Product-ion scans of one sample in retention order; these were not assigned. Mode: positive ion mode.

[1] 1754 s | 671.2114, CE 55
Abundant: [55.935	82.873	119.070	310.169	332.271	493.666]

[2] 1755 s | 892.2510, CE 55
Abundant: [160.849	273.040	407.005	857.686]

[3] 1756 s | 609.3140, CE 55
Abundant: [50.103	69.233	90.837	91.340	100.437	161.852	162.065]

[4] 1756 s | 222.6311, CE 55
Abundant: [51.173	53.196	78.088	88.010	113.413]

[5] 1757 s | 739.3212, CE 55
Abundant: [54.031	54.981	185.084	317.355	470.201	583.516]

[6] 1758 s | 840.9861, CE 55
Abundant: [86.870	128.029	158.963	215.773	273.337	342.874	443.406]

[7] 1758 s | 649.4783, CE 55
Abundant: [182.116	186.187	201.809	211.987	238.093	296.800	601.586]

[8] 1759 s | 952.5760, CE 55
Abundant: [124.117	125.924	181.195	207.193	208.117	567.927]

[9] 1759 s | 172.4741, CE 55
Abundant: [55.855	69.576	83.944	100.654	112.205	133.159]

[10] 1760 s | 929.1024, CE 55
Abundant: [75.888	168.149	317.016	363.026	893.424]

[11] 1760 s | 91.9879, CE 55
Abundant: [51.909	59.280	60.639	67.210	69.014	79.810	80.502]

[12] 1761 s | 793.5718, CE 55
Abundant: [80.989	108.021	119.844	326.296	391.895]

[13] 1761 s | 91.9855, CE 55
Abundant: [52.925	52.992]

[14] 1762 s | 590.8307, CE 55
Abundant: [54.767	112.875	129.087	146.486	199.638]

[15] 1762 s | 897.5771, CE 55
Abundant: [152.939	153.025	216.112	373.738	439.693	824.877]

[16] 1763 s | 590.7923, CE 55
Abundant: [71.675	87.339	90.681	110.207	123.137	150.444	203.977	267.434	272.454]

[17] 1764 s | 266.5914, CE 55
Abundant: [52.172	69.065	84.413	89.145	94.738	263.304]

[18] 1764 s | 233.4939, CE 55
Abundant: [53.766	55.746	56.572	56.856	62.082	63.854	135.980	165.707	167.761	222.319	225.120]

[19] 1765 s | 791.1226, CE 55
Abundant: [58.970	100.979	720.518	754.042]

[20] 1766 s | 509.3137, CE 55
Abundant: [51.038	74.075	85.935	306.836]

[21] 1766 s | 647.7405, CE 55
Abundant: [109.131	138.829	305.008	445.993	472.394]

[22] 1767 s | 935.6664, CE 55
Abundant: [98.084	309.369	682.637	683.168	725.202]

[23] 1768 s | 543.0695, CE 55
Abundant: [250.012	408.764	411.218	476.937	478.720]

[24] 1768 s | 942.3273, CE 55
Abundant: [197.111	405.671	448.454	710.930]

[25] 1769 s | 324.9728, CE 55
Abundant: [51.030	55.413	59.401	60.299	65.875	129.116	195.996]

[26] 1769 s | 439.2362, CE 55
Abundant: [52.678	59.451	71.694	75.742	100.888	102.963	105.713	118.232	413.343]

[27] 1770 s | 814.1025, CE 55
Abundant: [130.133	171.817	218.051	514.287	699.504	736.878]

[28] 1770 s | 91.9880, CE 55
Abundant: [68.481	73.923]

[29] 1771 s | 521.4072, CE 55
Abundant: [65.656	69.231	80.757	83.938	127.928	139.422	150.516	340.687]

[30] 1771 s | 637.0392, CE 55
Abundant: [91.941	180.160	194.897	351.069	417.792	490.134	570.480	630.052]

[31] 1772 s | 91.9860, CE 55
Abundant: [55.117	63.095	67.858	68.207]

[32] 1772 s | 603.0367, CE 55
Abundant: [57.605	61.947	71.181	80.203	87.274	179.588	318.856	411.237]

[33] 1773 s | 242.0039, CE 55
Abundant: [50.826	54.980	77.218	84.739	100.762	115.125	125.809	142.507]

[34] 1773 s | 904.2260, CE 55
Abundant: [98.082	102.342	143.146	267.446	326.037]

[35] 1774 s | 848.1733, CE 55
Abundant: [245.914	266.334	433.283	453.360	569.907	684.221]

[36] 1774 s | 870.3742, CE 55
Abundant: [140.981	166.019	273.049	467.231	585.888]

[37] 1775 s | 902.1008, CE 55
Abundant: [101.067	193.993	572.434	590.657	805.043]

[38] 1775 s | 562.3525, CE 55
Abundant: [55.049	63.894	130.165	243.752]

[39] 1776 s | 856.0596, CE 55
Abundant: [104.172	173.928	199.132	244.712	252.344	303.967]

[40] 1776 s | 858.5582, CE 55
Abundant: [355.878	387.430	405.894	406.184	446.401]

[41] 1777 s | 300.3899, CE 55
Abundant: [61.944	63.294	64.602	66.693	72.395	183.427	205.737]

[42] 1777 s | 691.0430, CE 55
Abundant: [51.086	55.390	60.814	63.399	65.805	66.255	73.676	76.693	85.907	105.811	129.605	132.902	142.821]

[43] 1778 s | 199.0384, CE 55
Abundant: [55.970	56.065	68.012	82.062	135.170]

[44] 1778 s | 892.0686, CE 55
Abundant: [89.869	113.102	138.172	335.100	458.204]

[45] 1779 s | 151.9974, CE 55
Abundant: [78.377	83.598	103.744	112.752	146.284]

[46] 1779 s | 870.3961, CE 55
Abundant: [89.080	169.221	395.041	811.295]

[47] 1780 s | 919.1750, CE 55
Abundant: [95.023	110.925	466.200	835.011]

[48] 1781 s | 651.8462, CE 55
Abundant: [86.940	139.175	153.063	281.176	310.752]

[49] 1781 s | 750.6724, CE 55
Abundant: [62.975	98.123	242.050	373.947	572.695	580.418]

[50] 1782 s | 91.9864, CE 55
Abundant: [52.698	54.316	69.168	69.308	77.745	83.304]

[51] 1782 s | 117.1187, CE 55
Abundant: [61.041	62.973	69.980	92.111]

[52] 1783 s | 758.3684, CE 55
Abundant: [60.018	71.101	207.218	213.920	231.204	291.763	497.798]

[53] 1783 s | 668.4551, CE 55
Abundant: [98.057	117.022	127.947	190.778	204.115	587.266]

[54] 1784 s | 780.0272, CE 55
Abundant: [62.241	82.693	106.686	123.648	134.442	188.222	203.672	323.451	335.125	696.318]

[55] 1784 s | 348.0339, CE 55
Abundant: [82.926	95.025	108.003	185.000]

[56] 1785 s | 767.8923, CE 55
Abundant: [59.983	216.782	346.282	405.462	422.366	655.920]

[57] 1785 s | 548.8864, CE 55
Abundant: [53.999	62.981	277.078	498.940]

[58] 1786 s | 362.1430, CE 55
Abundant: [67.293	75.669	87.277	92.871	103.827	132.657]

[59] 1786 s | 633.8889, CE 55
Abundant: [101.046	112.089	197.035	247.278	250.841	353.025	404.991	409.736	613.323]

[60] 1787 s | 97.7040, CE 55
Abundant: [73.712]

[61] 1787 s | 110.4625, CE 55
Abundant: [58.105]

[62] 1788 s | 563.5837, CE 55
Abundant: [54.692	73.054	76.839	83.321	287.389	408.843	524.377]

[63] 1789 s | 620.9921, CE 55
Abundant: [58.267	75.371	88.294	89.815	101.657	201.019	250.135	301.456]

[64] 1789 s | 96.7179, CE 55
Abundant: [55.633	61.195	62.590	82.239]

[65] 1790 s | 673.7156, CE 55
Abundant: [58.266	68.202	69.409	87.717	112.590	114.594	192.707	259.393	310.325]

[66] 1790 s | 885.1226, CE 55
Abundant: [71.048	73.035	338.414	477.388	857.404]

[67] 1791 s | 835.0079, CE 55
Abundant: [67.953	116.998	475.390	591.741	639.225	720.340]

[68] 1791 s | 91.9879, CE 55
Abundant: [58.534	71.389	73.143	73.870]

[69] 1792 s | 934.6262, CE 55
Abundant: [123.148	129.065	214.212	322.246	351.658	380.742	412.823	755.246]

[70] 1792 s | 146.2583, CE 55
Abundant: [50.419	53.890	54.096	55.686	64.151	80.127	137.811]

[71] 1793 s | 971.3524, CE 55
Abundant: [126.581	161.113	161.748	269.435	396.021]

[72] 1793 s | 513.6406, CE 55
Abundant: [54.058	60.883	64.099	66.592	80.273	100.308	125.641	142.069	192.544	202.302	211.456	253.301]

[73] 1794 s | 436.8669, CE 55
Abundant: [159.179	225.272	394.342	427.332]

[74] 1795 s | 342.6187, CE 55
Abundant: [66.507	67.766	71.019	72.404	73.295	95.841	150.241	166.587	199.006	234.163]

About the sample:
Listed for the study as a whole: Human (Intestinal bacteria), Mouse (Intestinal bacteria), Bacteroides (B.fragilis and B.thetaiotaomicron)
Acquired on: Thermo Q-Exactive HF
Preparation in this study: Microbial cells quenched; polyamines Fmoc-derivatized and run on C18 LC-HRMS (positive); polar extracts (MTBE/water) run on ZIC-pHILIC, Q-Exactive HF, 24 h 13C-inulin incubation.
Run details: method: Fmoc-derivatization-LC-HRMS; material: culture medium supernatant; time: 24 h; treatment: 13C-labelled inulin tracer
Data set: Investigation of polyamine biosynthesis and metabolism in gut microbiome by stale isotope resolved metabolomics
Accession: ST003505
